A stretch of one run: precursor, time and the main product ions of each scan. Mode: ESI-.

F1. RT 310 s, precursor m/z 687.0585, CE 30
[78.9589] 337 | [96.9698] 56 | [111.0202] 60 | [158.9256] 58 | [202.0788] 430 | [203.0859] 208 | [272.9588] 42 | [282.0384] 282 | [283.0417] 96 | [284.0414] 75 | [300.0489] 54 | [305.0179] 39 | [323.0286] 63 | [344.0036] 39 | [362.0121] 41 | [378.0253] 35 | [379.0291] 50 | [380.0261] 151 | [381.2312] 74 | [382.9939] 116 | [383.9965] 118 | [384.9927] 360 | [385.9960] 86 | [403.0005] 48 | [444.9500] 282 | [445.9518] 205 | [446.9507] 999 | [447.9535] 231 | [448.9543] 40 | [464.9614] 80 | [526.1082] 49 | [527.1089] 40 | [528.1125] 72 | [570.0662] 50 | [632.0218] 52 | [650.0319] 54

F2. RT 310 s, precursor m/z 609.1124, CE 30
[78.9590] 719 | [80.9632] 102 | [96.9696] 356 | [111.0200] 168 | [158.9254] 501 | [160.9299] 175 | [176.9359] 260 | [178.9399] 97 | [202.0788] 266 | [203.0864] 126 | [260.9575] 96 | [262.9611] 89 | [272.9570] 538 | [273.9607] 216 | [274.9614] 455 | [282.0386] 410 | [283.0417] 217 | [284.0431] 382 | [300.0493] 104 | [302.0535] 113 | [305.0171] 97 | [307.0233] 106 | [323.0287] 160 | [324.0322] 106 | [325.0330] 217 | [362.0042] 172 | [363.0077] 105 | [364.0086] 286 | [384.9837] 575 | [385.9869] 444 | [386.9883] 999 | [387.9915] 244 | [402.9943] 168 | [403.9972] 124 | [404.9990] 399 | [406.0014] 85

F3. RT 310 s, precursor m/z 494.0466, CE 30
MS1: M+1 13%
[78.9591] 345 | [96.9697] 96 | [158.9254] 402 | [176.9361] 101 | [201.0714] 33 | [202.0553] 69 | [202.0788] 999 | [203.0866] 453 | [229.9630] 79 | [257.9581] 36 | [272.9585] 76 | [273.9608] 41 | [282.0393] 236 | [283.0430] 79 | [284.0434] 33 | [300.0493] 424 | [301.0490] 37 | [362.0073] 55 | [380.0147] 224 | [381.0177] 57 | [451.0517] 55 | [452.0389] 39 | [462.0622] 30

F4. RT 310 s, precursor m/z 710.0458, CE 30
[78.9591] 74 | [82.8981] 29 | [158.9262] 64 | [176.9379] 32 | [196.9739] 26 | [201.0723] 34 | [202.0788] 999 | [202.1023] 49 | [203.0865] 486 | [238.8615] 30 | [272.9579] 125 | [323.0302] 40 | [384.9848] 193 | [386.0133] 65 | [404.0240] 30

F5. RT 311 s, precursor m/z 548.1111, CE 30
[70.0732] 29 | [70.0906] 30 | [143.0463] 54 | [144.0241] 54 | [201.0711] 76 | [202.0788] 999 | [203.0860] 475 | [228.1003] 45 | [425.7552] 28 | [530.8948] 30

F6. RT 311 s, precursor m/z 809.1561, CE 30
[201.0713] 36 | [202.0788] 999 | [202.1018] 54 | [203.0864] 507 | [384.9861] 68 | [388.2023] 28 | [402.9971] 30 | [526.1184] 28 | [606.0732] 50

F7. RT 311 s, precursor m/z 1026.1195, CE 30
[169.0437] 33 | [193.9515] 32 | [201.0724] 68 | [202.0788] 999 | [203.0863] 639 | [272.9575] 70 | [282.0379] 82 | [323.0317] 46 | [376.7539] 36 | [384.9846] 125 | [389.4618] 39 | [401.9971] 65 | [402.9956] 96 | [455.4435] 39 | [606.0748] 277 | [607.0745] 34 | [628.0580] 135

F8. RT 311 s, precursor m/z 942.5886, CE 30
[119.9515] 34 | [201.0714] 73 | [202.0788] 999 | [202.1019] 53 | [203.0863] 482 | [272.9590] 59 | [384.9838] 75 | [402.9977] 85 | [606.0754] 134 | [607.0728] 40 | [730.0020] 47

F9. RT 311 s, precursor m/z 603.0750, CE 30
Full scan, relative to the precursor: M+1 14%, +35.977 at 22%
[77.9199] 30 | [78.9594] 128 | [96.9700] 70 | [117.8964] 30 | [158.9255] 588 | [176.9362] 102 | [201.0715] 68 | [202.0552] 60 | [202.0788] 999 | [202.1021] 57 | [203.0860] 546 | [260.9597] 41 | [282.0376] 325 | [342.0177] 32 | [344.0366] 55 | [362.0044] 97 | [380.0158] 231 | [381.9829] 74

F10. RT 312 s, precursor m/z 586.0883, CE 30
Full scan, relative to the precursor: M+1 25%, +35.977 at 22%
[78.9592] 92 | [83.9399] 27 | [96.9697] 35 | [150.0419] 41 | [158.9263] 80 | [167.0437] 34 | [201.0723] 73 | [202.0788] 999 | [203.0860] 456 | [236.0652] 171 | [246.0498] 36 | [250.0829] 33 | [272.9561] 53 | [276.0610] 60 | [294.0711] 206 | [302.9698] 42 | [326.0431] 468 | [326.0916] 41 | [327.0445] 80 | [328.0587] 494 | [329.0604] 84 | [340.2451] 32 | [344.0419] 86 | [362.0518] 29 | [424.0080] 188 | [442.0171] 120 | [559.6922] 36

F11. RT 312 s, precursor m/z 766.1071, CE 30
[158.0969] 28 | [201.0721] 43 | [202.0788] 999 | [203.0871] 460 | [280.9688] 27 | [424.1457] 27 | [459.0447] 30

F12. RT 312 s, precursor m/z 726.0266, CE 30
[202.0788] 999 | [202.1017] 56 | [203.0866] 481 | [384.9855] 79 | [396.8300] 31 | [401.9998] 90 | [582.7164] 29 | [606.0764] 65 | [628.0549] 72

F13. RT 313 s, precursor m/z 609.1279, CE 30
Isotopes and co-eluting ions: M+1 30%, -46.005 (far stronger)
[74.0245] 50 | [78.9592] 43 | [105.9967] 32 | [128.0352] 62 | [132.0303] 48 | [158.9266] 38 | [160.0083] 68 | [164.0859] 33 | [165.0667] 68 | [175.0185] 34 | [182.0928] 48 | [195.8158] 32 | [201.0712] 71 | [202.0788] 999 | [202.1020] 61 | [203.0862] 558 | [209.0562] 56 | [224.0686] 46 | [225.0517] 109 | [226.0828] 164 | [236.0654] 40 | [244.9351] 32 | [252.0624] 36 | [253.0470] 280 | [271.0595] 81 | [274.9610] 32 | [286.0502] 99 | [304.0597] 108 | [326.0412] 59 | [328.0543] 36 | [386.9871] 63 | [552.4986] 34 | [588.1947] 37

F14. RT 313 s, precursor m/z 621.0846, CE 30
[73.9574] 21 | [75.8808] 24 | [78.9592] 85 | [81.0704] 22 | [96.9699] 88 | [138.8786] 22 | [158.9253] 444 | [176.9356] 163 | [201.0699] 36 | [202.0552] 49 | [202.0788] 999 | [202.9789] 31 | [203.0860] 499 | [215.7861] 24 | [260.9561] 40 | [282.0382] 367 | [300.0493] 69 | [343.9952] 45 | [347.8109] 23 | [362.0046] 97 | [380.0146] 553 | [380.0727] 42 | [381.9833] 40

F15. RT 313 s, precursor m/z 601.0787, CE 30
[158.9261] 27 | [191.9476] 26 | [201.0702] 76 | [202.0788] 999 | [203.0860] 477 | [252.0403] 105 | [266.0542] 27 | [298.0409] 25 | [310.0443] 83 | [326.0389] 26 | [342.0157] 199 | [343.0204] 32 | [344.0320] 181 | [345.0362] 23 | [508.1102] 24

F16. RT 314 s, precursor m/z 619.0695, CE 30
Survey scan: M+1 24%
[78.9591] 30 | [83.0505] 25 | [87.8804] 25 | [96.9604] 22 | [96.9699] 63 | [158.9255] 70 | [176.9367] 87 | [201.0715] 55 | [202.0788] 999 | [203.0477] 27 | [203.0864] 543 | [232.9568] 32 | [282.0385] 98 | [300.0485] 34 | [362.0037] 35 | [380.0161] 86 | [503.4785] 24

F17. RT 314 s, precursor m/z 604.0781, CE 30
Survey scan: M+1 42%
[78.9590] 137 | [96.9698] 106 | [158.9254] 732 | [176.9359] 128 | [201.0696] 38 | [202.0550] 56 | [202.0788] 999 | [203.0865] 462 | [214.9353] 24 | [252.0397] 31 | [260.9572] 34 | [264.0275] 36 | [282.0382] 330 | [283.0428] 82 | [300.0494] 44 | [310.0437] 35 | [342.0168] 59 | [344.0351] 95 | [362.0036] 52 | [380.0154] 215 | [381.9828] 28 | [424.0069] 42 | [432.0209] 25 | [432.3930] 26 | [442.0165] 66 | [457.5364] 30 | [463.6611] 31

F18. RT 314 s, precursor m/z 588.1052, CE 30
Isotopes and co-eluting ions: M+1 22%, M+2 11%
[78.9592] 49 | [79.9335] 21 | [96.9700] 24 | [158.9250] 31 | [201.0717] 47 | [202.0788] 999 | [202.1022] 48 | [203.0865] 458 | [236.0650] 160 | [248.0639] 37 | [249.0503] 50 | [272.9578] 33 | [276.0610] 82 | [294.0709] 212 | [326.0426] 622 | [327.0471] 51 | [328.0587] 499 | [329.0610] 27 | [360.0311] 27 | [424.0106] 28 | [425.0088] 59 | [442.8622] 24 | [588.1033] 76

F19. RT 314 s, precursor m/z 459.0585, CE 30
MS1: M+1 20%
[78.9589] 250 | [96.9617] 34 | [96.9696] 225 | [128.0357] 35 | [128.0724] 24 | [153.9910] 718 | [201.0713] 67 | [202.0553] 60 | [202.0788] 999 | [202.1020] 54 | [203.0859] 506 | [226.0831] 36 | [284.7857] 25 | [304.0601] 62 | [414.0522] 26

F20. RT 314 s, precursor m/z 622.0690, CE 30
[72.9946] 23 | [78.9590] 163 | [96.9695] 127 | [158.9254] 562 | [176.9361] 237 | [201.0716] 54 | [202.0788] 999 | [203.0862] 503 | [260.9581] 40 | [264.0294] 27 | [282.0382] 454 | [283.0419] 66 | [300.0484] 63 | [343.9961] 40 | [362.0034] 102 | [380.0149] 659 | [381.0196] 94

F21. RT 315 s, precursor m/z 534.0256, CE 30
[78.9591] 644 | [96.9696] 221 | [114.0638] 27 | [128.0357] 30 | [143.0458] 24 | [158.9259] 60 | [160.0066] 24 | [168.9917] 26 | [201.0717] 44 | [202.0552] 53 | [202.0788] 902 | [202.1022] 47 | [203.0861] 480 | [211.0019] 185 | [224.0681] 39 | [225.0532] 39 | [228.9573] 443 | [254.1162] 26 | [272.9582] 75 | [280.0243] 51 | [290.9687] 65 | [323.0289] 999 | [323.0783] 23 | [331.2572] 23 | [384.9835] 146 | [393.2498] 25 | [402.9940] 30 | [452.9571] 22

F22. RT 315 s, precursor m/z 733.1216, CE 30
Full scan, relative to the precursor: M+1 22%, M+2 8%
[81.9235] 21 | [201.0718] 71 | [202.0788] 999 | [203.0863] 521 | [224.0686] 83 | [254.0791] 41 | [258.0565] 40 | [272.0892] 61 | [304.0620] 70 | [306.0767] 120

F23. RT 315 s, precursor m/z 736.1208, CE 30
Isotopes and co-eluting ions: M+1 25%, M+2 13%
[128.0360] 62 | [143.0460] 45 | [160.0083] 46 | [175.0178] 25 | [179.0460] 30 | [183.0789] 24 | [201.0716] 68 | [202.0788] 999 | [203.0862] 445 | [227.0685] 100 | [254.0789] 65 | [261.0557] 96 | [272.0893] 208 | [288.0695] 26 | [304.0610] 396 | [306.0768] 485 | [307.0785] 44 | [321.7085] 29 | [566.1193] 41

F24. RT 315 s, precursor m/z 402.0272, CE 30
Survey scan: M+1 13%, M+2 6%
[96.9601] 999 | [202.0788] 61 | [203.0861] 30

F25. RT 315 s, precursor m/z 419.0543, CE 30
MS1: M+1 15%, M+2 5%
[96.9600] 999 | [202.0788] 156 | [203.0863] 74

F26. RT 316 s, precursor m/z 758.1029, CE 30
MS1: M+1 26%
[201.0714] 55 | [202.0788] 999 | [202.1014] 61 | [203.0861] 477 | [294.0671] 35 | [326.0408] 139 | [328.0592] 122 | [356.3607] 30 | [415.7770] 28 | [588.1022] 148

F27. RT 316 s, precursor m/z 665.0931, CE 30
[96.9601] 999 | [98.9560] 26 | [128.0351] 32 | [143.0461] 37 | [160.0074] 28 | [201.0708] 20 | [202.0788] 239 | [203.0865] 120 | [227.0674] 46 | [254.0785] 40 | [261.0558] 37 | [272.0888] 98 | [304.0603] 139 | [305.0634] 32 | [306.0774] 175 | [307.0794] 50 | [343.0688] 55

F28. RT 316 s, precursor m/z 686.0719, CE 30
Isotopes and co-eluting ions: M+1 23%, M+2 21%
[96.9604] 121 | [128.0354] 76 | [143.0467] 35 | [201.0706] 55 | [202.0788] 999 | [203.0864] 539 | [227.0675] 91 | [254.0790] 57 | [261.0564] 91 | [272.0893] 149 | [294.0724] 53 | [304.0603] 265 | [306.0766] 358 | [326.0433] 208 | [328.0590] 203 | [588.1054] 139

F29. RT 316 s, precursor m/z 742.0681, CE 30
[78.9593] 28 | [88.8854] 28 | [96.9602] 454 | [156.9276] 43 | [158.9265] 58 | [174.9373] 976 | [176.9361] 33 | [201.0732] 41 | [202.0788] 999 | [202.1023] 56 | [203.0860] 566 | [216.9106] 83 | [282.0396] 61 | [304.0630] 36 | [326.0452] 42 | [328.0583] 39 | [380.0118] 163 | [477.1503] 30 | [715.6160] 34

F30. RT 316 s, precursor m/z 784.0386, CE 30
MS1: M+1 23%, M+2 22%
[96.9601] 832 | [158.8414] 33 | [201.0727] 63 | [202.0788] 999 | [203.0860] 467 | [216.9094] 630 | [216.9339] 37 | [322.0462] 86 | [389.4056] 24 | [588.0973] 37

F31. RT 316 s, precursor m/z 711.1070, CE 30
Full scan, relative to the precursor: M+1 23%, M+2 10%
[78.9590] 95 | [96.9601] 612 | [202.0788] 75 | [203.0859] 35 | [322.0445] 999 | [323.0476] 73

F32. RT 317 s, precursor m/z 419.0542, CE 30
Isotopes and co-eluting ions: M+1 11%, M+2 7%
[96.9600] 999 | [98.9558] 29 | [202.0788] 101 | [203.0863] 49

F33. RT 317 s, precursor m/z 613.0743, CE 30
[78.9590] 337 | [96.9696] 154 | [138.9801] 20 | [202.0788] 43 | [203.0857] 22 | [211.0012] 39 | [279.0388] 41 | [322.0445] 999 | [323.0476] 58

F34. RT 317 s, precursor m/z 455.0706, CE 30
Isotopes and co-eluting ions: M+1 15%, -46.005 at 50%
[96.9601] 998 | [151.0916] 30 | [165.8467] 29 | [201.0703] 76 | [202.0552] 60 | [202.0788] 999 | [203.0863] 509 | [348.9993] 31

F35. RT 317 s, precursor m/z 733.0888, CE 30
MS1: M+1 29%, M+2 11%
[78.9593] 40 | [96.9601] 999 | [198.9093] 84 | [201.0680] 28 | [202.0788] 708 | [202.1019] 39 | [203.0861] 317 | [322.0445] 703 | [323.0494] 53 | [441.9913] 189

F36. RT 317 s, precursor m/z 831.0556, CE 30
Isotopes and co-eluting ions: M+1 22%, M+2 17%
[96.9600] 574 | [181.1202] 31 | [198.9102] 45 | [201.0706] 60 | [202.0788] 999 | [202.1015] 61 | [203.0863] 531 | [216.9092] 389 | [309.8368] 30 | [322.0446] 233 | [441.9940] 235

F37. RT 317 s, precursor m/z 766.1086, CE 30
[96.9601] 678 | [158.9255] 60 | [188.8932] 31 | [201.0709] 37 | [202.0788] 999 | [203.0865] 526 | [216.9107] 133 | [322.0478] 31 | [408.0127] 105 | [409.0025] 30 | [413.9424] 33 | [419.0439] 78 | [426.0196] 31 | [686.1516] 71

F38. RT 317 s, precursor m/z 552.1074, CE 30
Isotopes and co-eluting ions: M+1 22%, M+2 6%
[96.9603] 132 | [96.9687] 48 | [128.0352] 58 | [165.0675] 46 | [181.0632] 31 | [201.0703] 44 | [202.0552] 63 | [202.0788] 999 | [203.0863] 541 | [213.0512] 56 | [225.0524] 77 | [248.0711] 45 | [253.0459] 169 | [271.0580] 44

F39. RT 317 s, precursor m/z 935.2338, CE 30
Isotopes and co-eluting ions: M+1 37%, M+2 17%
[201.0709] 43 | [202.0788] 999 | [202.1020] 60 | [203.0860] 537 | [239.2288] 29 | [322.0442] 473 | [323.0497] 40 | [597.8325] 34

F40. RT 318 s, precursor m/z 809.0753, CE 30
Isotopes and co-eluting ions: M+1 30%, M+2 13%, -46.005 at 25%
[96.9601] 548 | [194.9285] 34 | [201.0706] 63 | [202.0788] 999 | [203.0864] 588 | [235.1812] 33 | [322.0452] 303

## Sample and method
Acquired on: Thermo Orbitrap Exploris 120
Preparation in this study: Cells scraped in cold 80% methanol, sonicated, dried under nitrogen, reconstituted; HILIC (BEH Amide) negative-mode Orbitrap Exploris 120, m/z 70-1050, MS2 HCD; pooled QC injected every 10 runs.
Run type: pooled QC
Sample: material: Tumor cells; chromatography: HILIC; ACQUITY UPLC BEH Amide (150 x 2.1 mm, 1.7 μm)
Study: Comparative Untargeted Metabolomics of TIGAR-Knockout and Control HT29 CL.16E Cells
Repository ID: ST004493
